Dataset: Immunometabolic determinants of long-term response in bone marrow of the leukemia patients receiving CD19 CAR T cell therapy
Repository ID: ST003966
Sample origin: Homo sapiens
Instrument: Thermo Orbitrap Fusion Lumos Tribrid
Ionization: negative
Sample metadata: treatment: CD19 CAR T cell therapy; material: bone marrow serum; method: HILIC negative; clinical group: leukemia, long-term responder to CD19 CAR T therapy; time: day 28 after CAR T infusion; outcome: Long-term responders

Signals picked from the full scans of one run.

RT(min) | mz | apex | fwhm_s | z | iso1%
1.16 | 115.9207 | 1.1e6 | 8 | - | -
1.16 | 604.3625 | 5.1e5 | 3 | 1 | 35
1.16 | 464.3149 | 1.9e5 | 3 | - | -
1.16 | 279.9955 | 1.7e5 | 9 | - | -
1.16 | 538.3523 | 1.4e5 | 3 | - | -
1.16 | 142.9442 | 1.4e5 | 7 | - | -
1.16 | 585.3530 | 1.3e5 | 3 | - | -
1.16 | 98.9392 | 1.2e5 | 7 | - | -
1.16 | 116.9209 | 1.2e5 | 6 | - | -
1.16 | 225.0769 | 9.6e4 | 7 | - | -
1.16 | 94.9950 | 7.9e4 | 9 | - | -
1.17 | 141.0169 | 1.4e6 | 16 | 1 | 4
1.17 | 506.3254 | 1.0e6 | 3 | 1 | 31
1.17 | 602.3475 | 8.0e5 | 3 | 1 | 29
1.17 | 132.9234 | 5.9e5 | 9 | - | -
1.17 | 298.0151 | 5.9e5 | 4 | 1 | 17
1.17 | 331.1916 | 4.0e5 | 17 | 1 | 29
1.17 | 245.9837 | 3.9e5 | 14 | - | -
1.17 | 421.2243 | 3.5e5 | 8 | 1 | 27
1.17 | 101.9338 | 3.4e5 | 4 | - | -
1.17 | 568.3623 | 2.9e5 | 3 | - | -
1.17 | 217.0423 | 2.5e5 | 11 | - | -
1.17 | 528.3098 | 1.8e5 | 3 | - | -
1.17 | 131.9443 | 1.8e5 | 8 | - | -
1.17 | 259.9993 | 1.7e5 | 4 | - | -
1.17 | 530.3255 | 1.3e5 | 2 | - | -
1.17 | 636.3504 | 9.2e4 | 3 | - | -
1.17 | 652.4209 | 8.3e4 | 2 | - | -
1.17 | 130.0873 | 8.0e4 | 6 | - | -
1.18 | 504.3101 | 8.7e5 | 3 | 1 | 35
1.18 | 557.3212 | 3.1e5 | 3 | 1 | 34
1.18 | 530.3023 | 2.2e5 | 3 | - | -
1.18 | 624.3894 | 2.1e5 | 3 | - | -
1.18 | 524.2786 | 1.4e5 | 2 | - | -
1.18 | 161.0455 | 1.2e5 | 16 | - | -
1.18 | 211.0589 | 1.1e5 | 6 | - | -
1.18 | 185.9626 | 8.4e4 | 7 | - | -
1.18 | 288.0026 | 8.4e4 | 4 | - | -
1.19 | 391.1799 | 1.2e6 | 5 | 1 | 22
1.19 | 115.0400 | 5.6e5 | 14 | - | -
1.19 | 248.0801 | 2.2e5 | 6 | - | -
1.19 | 72.9931 | 1.1e5 | 13 | - | -
1.19 | 258.0441 | 6.7e5 | 5 | 1 | 15
1.19 | 179.0382 | 4.3e5 | 7 | - | -
1.19 | 371.0806 | 2.5e5 | 3 | - | -
1.19 | 389.1642 | 1.9e5 | 14 | - | -
1.19 | 443.2115 | 1.6e5 | 5 | - | -
1.19 | 230.0128 | 1.3e5 | 5 | - | -
1.19 | 136.9913 | 1.1e5 | 7 | - | -
1.19 | 283.1090 | 9.8e4 | 7 | - | -
1.19 | 399.2214 | 8.0e4 | 3 | - | -
1.19 | 169.0870 | 7.8e4 | 9 | - | -
1.20 | 345.1014 | 1.4e6 | 5 | 1 | 16
1.20 | 269.1312 | 4.6e5 | 5 | - | -
1.20 | 415.3224 | 4.4e5 | 3 | 1 | 35
1.20 | 112.0153 | 3.6e5 | 9 | - | -
1.20 | 319.2284 | 3.6e5 | 4 | - | -
1.20 | 114.0196 | 1.3e5 | 12 | - | -
1.20 | 428.2198 | 1.2e5 | 3 | - | -
1.20 | 263.9498 | 1.1e5 | 7 | - | -
1.20 | 403.2166 | 9.9e4 | 4 | - | -
1.21 | 119.0170 | 1.1e6 | 10 | - | -
1.21 | 371.1900 | 9.3e5 | 7 | 1 | 24
1.21 | 295.2279 | 9.2e5 | 5 | 1 | 22
1.21 | 265.1455 | 4.9e5 | 4 | - | -
1.21 | 239.0925 | 4.4e5 | 4 | - | -
1.21 | 187.0147 | 4.0e5 | 8 | - | -
1.21 | 82.9541 | 2.9e5 | 4 | - | -
1.21 | 245.0489 | 2.6e5 | 8 | - | -
1.21 | 267.0158 | 2.5e5 | 3 | - | -
1.21 | 281.2625 | 2.3e5 | 9 | - | -
1.21 | 243.9920 | 1.9e5 | 7 | - | -
1.21 | 411.1850 | 1.8e5 | 4 | - | -
1.21 | 175.0248 | 1.6e5 | 2 | - | -
1.21 | 405.2318 | 1.4e5 | 2 | - | -
1.21 | 187.9784 | 1.3e5 | 4 | - | -
1.21 | 193.1234 | 1.3e5 | 3 | - | -
1.21 | 117.0557 | 1.2e5 | 13 | - | -
1.21 | 137.0608 | 1.1e5 | 3 | - | -
1.21 | 165.0193 | 1.1e5 | 10 | - | -
1.21 | 116.9335 | 1.0e5 | 3 | - | -
1.21 | 341.1958 | 9.4e4 | 7 | - | -
1.21 | 226.1449 | 9.1e4 | 7 | - | -
1.21 | 511.4007 | 9.0e4 | 5 | - | -
1.21 | 359.0809 | 8.9e4 | 5 | - | -
1.22 | 495.2790 | 5.9e5 | 3 | 1 | 28
1.22 | 169.1234 | 2.7e5 | 4 | - | -
1.22 | 288.0089 | 2.2e5 | 11 | - | -
1.22 | 189.0111 | 1.9e5 | 6 | - | -
1.22 | 138.0196 | 1.8e5 | 75 | - | -
1.22 | 169.0142 | 1.7e5 | 5 | - | -
1.22 | 255.2450 | 1.5e5 | 6 | - | -
1.22 | 453.0864 | 1.4e5 | 5 | - | -
1.22 | 206.1550 | 1.1e5 | 13 | - | -
1.22 | 98.0247 | 1.1e5 | 18 | - | -
1.22 | 209.0820 | 1.1e5 | 8 | - | -
1.22 | 166.0146 | 1.1e5 | 5 | - | -
1.22 | 121.0444 | 1.1e5 | 14 | - | -
1.22 | 215.0924 | 8.3e4 | 12 | - | -
1.22 | 131.0599 | 8.2e4 | 7 | - | -
1.22 | 393.2781 | 7.9e4 | 3 | - | -
1.23 | 93.0094 | 3.1e5 | 17 | - | -
1.23 | 235.1214 | 2.9e5 | 12 | - | -
1.23 | 453.2166 | 2.9e5 | 4 | - | -
1.23 | 263.1288 | 2.4e5 | 4 | - | -
1.23 | 162.9824 | 2.0e5 | 6 | - | -
1.23 | 323.2228 | 1.8e5 | 4 | - | -
1.23 | 259.0100 | 1.7e5 | 6 | - | -
1.23 | 122.0328 | 1.1e5 | 8 | - | -
1.23 | 327.2542 | 9.8e4 | 4 | - | -
1.23 | 132.0455 | 9.5e4 | 5 | - | -
1.23 | 149.0608 | 9.4e4 | 4 | - | -
1.24 | 297.2072 | 7.6e5 | 5 | 1 | 21
1.24 | 319.1917 | 4.2e5 | 4 | - | -
1.24 | 295.1915 | 3.7e5 | 4 | - | -
1.24 | 415.1801 | 3.7e5 | 2 | - | -
1.24 | 188.0716 | 3.4e5 | 4 | - | -
1.24 | 269.1758 | 3.2e5 | 5 | - | -
1.24 | 385.1327 | 2.9e5 | 4 | - | -
1.24 | 159.0646 | 2.9e5 | 9 | - | -
1.24 | 271.1915 | 2.7e5 | 4 | - | -
1.24 | 201.1496 | 2.4e5 | 4 | - | -
1.24 | 352.2131 | 2.0e5 | 17 | - | -
1.24 | 197.1547 | 1.8e5 | 5 | - | -
1.24 | 167.1077 | 1.5e5 | 6 | - | -
1.24 | 345.2437 | 1.3e5 | 6 | - | -
1.24 | 419.2111 | 1.3e5 | 3 | - | -
1.24 | 292.1918 | 1.1e5 | 15 | - | -
1.24 | 104.0100 | 1.0e5 | 16 | - | -
1.24 | 255.2486 | 1.0e5 | 8 | - | -
1.24 | 144.0499 | 1.0e5 | 4 | - | -
1.24 | 211.0977 | 1.0e5 | 7 | - | -
1.24 | 165.0409 | 9.9e4 | 8 | - | -
1.24 | 284.0832 | 9.5e4 | 7 | - | -
1.24 | 349.2387 | 8.0e4 | 4 | - | -
1.25 | 307.1916 | 6.7e5 | 5 | 1 | 20
1.25 | 269.2486 | 4.0e5 | 14 | 1 | 22
1.25 | 391.2161 | 2.5e5 | 5 | - | -
1.25 | 357.0876 | 2.5e5 | 6 | - | -
1.25 | 413.1643 | 1.2e5 | 4 | - | -
1.25 | 267.1601 | 1.2e5 | 4 | - | -
1.25 | 160.9432 | 8.5e4 | 2 | - | -
1.26 | 137.0244 | 1.1e6 | 4 | - | -
1.26 | 511.2738 | 7.4e5 | 5 | 1 | 27
1.26 | 417.1957 | 2.5e5 | 5 | - | -
1.26 | 114.9492 | 1.3e5 | 9 | - | -
1.26 | 327.2179 | 1.2e5 | 2 | - | -
1.26 | 291.9888 | 9.4e4 | 7 | - | -
1.27 | 495.4058 | 1.2e6 | 7 | 1 | 35
1.27 | 245.0671 | 6.0e5 | 3 | - | -
1.27 | 279.1968 | 2.6e5 | 5 | - | -
1.27 | 561.4881 | 2.5e5 | 7 | - | -
1.27 | 620.4540 | 2.2e5 | 3 | - | -
1.27 | 355.1586 | 1.3e5 | 3 | - | -
1.27 | 299.1492 | 1.1e5 | 9 | - | -
1.27 | 169.0870 | 8.6e4 | 3 | - | -
1.28 | 559.4727 | 1.3e6 | 5 | 1 | 41
1.28 | 239.0754 | 1.0e6 | 3 | 2 | 27
1.28 | 171.0121 | 8.4e5 | 3 | - | -
1.28 | 383.1535 | 7.2e5 | 4 | 1 | 23
1.28 | 415.2165 | 4.9e5 | 3 | - | -
1.28 | 411.3484 | 4.6e5 | 5 | - | -
1.28 | 195.1391 | 3.3e5 | 6 | - | -
1.28 | 477.1631 | 2.1e5 | 2 | - | -
1.28 | 505.4263 | 2.1e5 | 5 | - | -
1.28 | 497.3851 | 1.9e5 | 5 | - | -
1.28 | 235.9717 | 1.8e5 | 6 | - | -
1.28 | 178.9937 | 1.8e5 | 23 | - | -
1.28 | 174.9340 | 1.6e5 | 15 | - | -
1.28 | 533.4578 | 1.5e5 | 5 | - | -
1.28 | 424.1982 | 1.3e5 | 6 | - | -
1.28 | 127.0149 | 1.3e5 | 6 | - | -
1.28 | 234.9919 | 1.0e5 | 3 | - | -
1.28 | 84.9907 | 8.6e4 | 4 | - | -
1.29 | 218.9969 | 1.2e6 | 5 | - | -
1.29 | 431.1386 | 1.1e6 | 5 | 1 | 22
1.29 | 242.1762 | 6.3e5 | 5 | - | -
1.29 | 145.0488 | 4.7e5 | 14 | - | -
1.29 | 531.4419 | 4.2e5 | 4 | 1 | 37
1.29 | 337.1002 | 2.4e5 | 2 | - | -
1.29 | 96.9601 | 2.4e5 | 17 | - | -
1.29 | 399.1008 | 2.2e5 | 2 | - | -
1.29 | 640.4805 | 1.3e5 | 6 | - | -
1.29 | 585.3527 | 1.0e5 | 3 | - | -
1.30 | 501.3954 | 1.3e6 | 5 | 1 | 37
1.30 | 549.4530 | 1.1e6 | 6 | 1 | 41
1.30 | 529.4268 | 9.0e5 | 4 | 1 | 32
1.30 | 555.4422 | 8.9e5 | 5 | 1 | 36
1.30 | 503.4110 | 7.6e5 | 5 | 1 | 32
1.30 | 182.0459 | 6.6e5 | 3 | - | -
1.30 | 451.3796 | 5.8e5 | 4 | 1 | 24
1.30 | 509.2582 | 5.7e5 | 3 | - | -
1.30 | 477.3951 | 3.8e5 | 4 | 1 | 44
1.30 | 199.0071 | 3.8e5 | 5 | - | -
1.30 | 285.2707 | 2.4e5 | 13 | - | -
1.30 | 636.4492 | 2.3e5 | 6 | - | -
1.30 | 638.4647 | 2.2e5 | 7 | - | -
1.30 | 515.4110 | 2.0e5 | 3 | - | -
1.30 | 267.1238 | 2.0e5 | 5 | - | -
1.30 | 439.3798 | 1.6e5 | 2 | - | -
